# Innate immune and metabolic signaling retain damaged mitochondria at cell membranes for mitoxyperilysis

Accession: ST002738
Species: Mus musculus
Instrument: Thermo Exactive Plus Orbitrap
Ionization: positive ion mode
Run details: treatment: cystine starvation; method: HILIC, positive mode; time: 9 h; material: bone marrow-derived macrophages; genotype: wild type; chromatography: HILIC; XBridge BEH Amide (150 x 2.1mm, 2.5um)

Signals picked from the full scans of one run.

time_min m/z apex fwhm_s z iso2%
5.33 432.2791 3.2e6 7 - -
5.33 360.2369 2.0e6 20 1 -
5.33 784.5821 1.9e6 9 - -
5.33 629.5488 1.8e6 11 1 -
5.33 599.5020 1.5e6 11 1 -
5.33 746.6034 1.4e6 9 1 -
5.33 724.5248 9.0e5 9 - -
5.33 601.5181 8.4e5 9 1 -
5.33 184.0730 8.4e5 12 - -
5.33 744.5877 7.4e5 9 - -
5.33 756.5501 7.1e5 9 1 -
5.33 157.0969 6.1e5 9 - -
5.33 121.9661 6.0e5 39 - -
5.33 129.1021 5.7e5 9 - -
5.33 772.5813 5.0e5 9 - -
5.33 876.5552 4.7e5 7 - -
5.33 184.1442 4.4e5 23 - -
5.33 408.2115 4.2e5 12 - -
5.33 859.5288 3.4e5 9 - -
5.33 86.0599 3.1e5 53 - -
5.33 774.5977 2.7e5 9 - -
5.33 124.9996 2.3e5 14 - -
5.37 196.1541 3.2e6 18 - -
5.37 180.1591 3.0e6 32 1 -
5.37 603.5334 2.8e6 12 1 -
5.37 746.5674 1.4e6 14 1 -
5.37 718.5717 1.3e6 12 - -
5.37 103.9554 1.0e6 41 - -
5.37 880.5873 6.8e5 12 1 -
5.37 577.5176 5.8e5 18 1 -
5.37 575.5018 5.8e5 14 1 -
5.37 187.1260 5.3e5 59 - -
5.37 754.5332 3.8e5 12 - -
5.37 632.3993 3.5e5 9 - -
5.37 104.1068 3.1e5 21 - -
5.37 376.1889 2.9e5 9 - -
5.37 464.3722 2.5e5 16 - -
5.37 768.5504 2.4e5 9 - -
5.37 226.1908 2.3e5 30 - -
5.37 716.5557 2.3e5 9 - -
5.37 878.5712 2.2e5 9 - -
5.41 168.1228 2.5e6 9 - -
5.41 730.5354 2.3e6 14 1 -
5.41 488.2996 1.7e6 12 1 -
5.41 537.2587 1.4e6 12 1 -
5.41 123.0908 1.3e6 12 - -
5.41 79.0413 1.2e6 12 - -
5.41 130.1589 1.0e6 44 - -
5.41 790.5559 6.5e5 16 1 -
5.41 520.3318 6.3e5 9 - -
5.41 309.1110 5.2e5 12 - -
5.41 762.5239 4.9e5 14 1 -
5.41 105.9536 4.7e5 41 - -
5.41 254.2218 4.6e5 23 - -
5.41 708.5083 4.4e5 7 - -
5.41 213.1957 4.4e5 30 - -
5.41 702.5403 4.4e5 14 - -
5.41 90.0629 3.9e5 39 - -
5.41 416.2135 3.8e5 14 - -
5.41 605.5503 3.2e5 12 - -
5.41 198.1598 2.9e5 26 - -
5.41 473.2636 2.5e5 9 - -
5.41 700.5242 2.2e5 12 - -
5.45 146.9801 2.7e6 41 - -
5.45 704.5194 1.5e6 16 1 -
5.45 80.0493 1.4e6 14 - -
5.45 734.5669 1.0e6 16 1 -
5.45 718.5355 6.6e5 14 1 -
5.45 744.5513 5.3e5 16 1 -
5.45 720.5518 4.7e5 16 1 -
5.45 788.5401 4.4e5 16 1 -
5.45 78.0336 3.4e5 12 - -
5.45 812.5400 2.6e5 12 - -
5.45 119.0603 2.5e5 12 - -
5.45 134.1173 2.4e5 26 - -
5.49 706.5354 2.0e6 16 1 -
5.49 128.0704 6.1e5 16 - -
5.49 145.0969 3.6e5 21 - -
5.53 123.0197 5.1e5 14 - -
5.53 123.0918 4.6e5 12 - -
5.53 157.9744 3.3e5 9 - -
5.53 74.1134 2.4e5 12 - -
5.57 138.0911 1.7e6 19 1 -
5.61 145.9853 2.7e5 32 - -
5.64 76.0392 1.0e6 32 - -
5.64 115.0500 6.0e5 39 - -
5.68 99.0915 1.2e6 25 - -
5.68 158.1730 2.8e5 78 - -
5.72 183.1853 2.4e5 46 - -
5.76 83.0489 1.1e6 14 - -
5.76 119.0814 5.5e5 30 - -
5.80 157.1352 1.3e6 14 1 -
5.80 86.0837 4.7e5 37 - -
5.80 139.1115 4.4e5 18 - -
5.83 125.0818 9.2e5 16 1 -
5.83 164.1009 6.8e5 37 - -
5.83 97.0633 4.8e5 9 - -
5.83 103.0864 3.4e5 37 - -
5.83 87.0551 3.1e5 18 - -
5.83 100.0504 3.0e5 30 - -
5.87 137.0946 1.9e6 21 - -
5.87 136.0868 1.5e6 21 - -
5.87 165.0768 1.3e6 37 - -
5.87 110.0711 7.7e5 32 - -
5.87 121.0633 7.6e5 21 - -
5.87 243.1695 7.5e5 21 - -
5.87 100.0585 3.6e5 21 - -
5.87 160.0740 3.1e5 16 - -
5.87 142.0973 3.0e5 37 - -
5.87 124.1229 2.9e5 37 - -
5.87 86.0365 2.7e5 23 - -
5.91 269.2466 1.4e6 23 1 -
5.91 126.1023 6.0e5 23 - -
5.91 265.2517 5.0e5 41 - -
5.91 238.1542 4.6e5 21 - -
5.91 299.2933 4.1e5 41 - -
5.91 295.2621 3.9e5 97 - -
5.91 257.1891 3.6e5 39 - -
5.91 142.0609 3.2e5 30 - -
5.91 165.1132 2.8e5 73 - -
5.91 282.1802 2.7e5 48 - -
5.91 190.1084 2.6e5 39 - -
5.95 179.0924 2.8e6 90 1 -
5.95 125.0824 2.3e6 18 1 -
5.95 161.0819 1.8e6 34 - -
5.95 120.0555 1.1e6 18 - -
5.95 126.0659 8.3e5 18 - -
5.95 156.0767 7.5e5 21 - -
5.95 149.0945 5.9e5 34 - -
5.95 312.2886 4.9e5 23 - -
5.95 166.1084 4.5e5 32 - -
5.95 181.1080 4.4e5 41 - -
5.95 154.0973 3.5e5 78 - -
5.95 101.0595 2.5e5 21 - -
5.95 326.2677 2.4e5 37 - -
5.95 61.0479 2.4e5 53 - -
5.99 125.0837 1.7e6 23 1 -
6.03 237.2206 3.1e5 39 - -
6.03 273.2691 2.8e5 39 - -
6.06 124.0520 4.0e5 14 - -
6.06 243.1820 3.3e5 11 - -
6.06 485.3572 2.9e5 14 - -
6.10 384.7706 2.0e6 18 2 -
6.10 168.0958 5.3e5 34 - -
6.10 256.8495 4.8e5 16 3 -
6.10 162.0897 4.3e5 37 - -
6.10 140.0578 4.1e5 21 - -
6.10 610.1815 3.3e5 92 - -
6.10 74.1133 2.7e5 28 - -
6.14 107.0602 2.1e6 9 1 4
6.14 135.0789 1.9e6 11 1 -
6.14 112.0504 1.9e6 14 - -
6.14 98.0473 1.8e6 16 - -
6.14 68.0495 1.7e6 9 - -
6.14 94.0524 1.6e6 9 - -
6.14 202.1083 1.3e6 55 - -
6.14 124.0763 1.2e6 16 - -
6.14 138.0660 8.7e5 14 - -
6.14 112.0629 8.3e5 9 - -
6.14 145.1221 8.3e5 34 - -
6.14 113.0707 8.2e5 11 - -
6.14 124.0504 8.0e5 12 - -
6.14 95.0602 6.0e5 18 - -
6.14 100.0391 5.5e5 9 - -
6.14 95.0238 5.5e5 16 - -
6.14 96.0680 5.3e5 34 - -
6.14 72.0443 5.1e5 37 - -
6.14 96.0554 4.5e5 41 - -
6.14 83.0238 4.0e5 18 - -
6.14 79.0289 4.0e5 16 - -
6.14 125.0707 3.8e5 32 - -
6.14 108.0680 3.2e5 30 - -
6.14 66.0339 2.7e5 18 - -
6.14 93.0446 2.7e5 30 - -
6.14 243.1344 2.5e5 34 - -
6.18 99.0789 8.8e5 16 - -
6.22 150.1024 5.6e5 37 - -
6.25 166.0972 9.1e5 140 - -
6.29 102.0661 2.3e5 12 - -
6.33 201.1594 1.5e6 16 1 -
6.33 526.3603 2.6e5 23 2 -
6.37 102.0548 2.3e6 16 - -
6.37 112.0868 2.3e5 25 - -
6.41 217.1542 4.7e5 23 - -
6.45 176.1054 2.1e6 12 - -
6.45 94.0524 1.1e6 9 - -
6.45 137.0820 5.6e5 53 - -
6.45 215.1749 5.4e5 23 - -
6.45 100.0392 5.2e5 12 - -
6.45 84.0443 2.7e5 57 - -
6.45 134.0710 2.5e5 50 - -
6.45 124.1235 2.4e5 18 - -
6.49 125.0832 2.2e6 34 - -
6.49 68.0495 1.4e6 12 - -
6.49 113.0707 8.2e5 34 - -
6.49 96.0680 5.2e5 9 - -
6.49 108.0680 3.0e5 32 - -
6.49 123.1147 2.8e5 53 - -
6.49 82.0720 2.5e5 12 - -
6.49 123.1164 2.2e5 9 - -
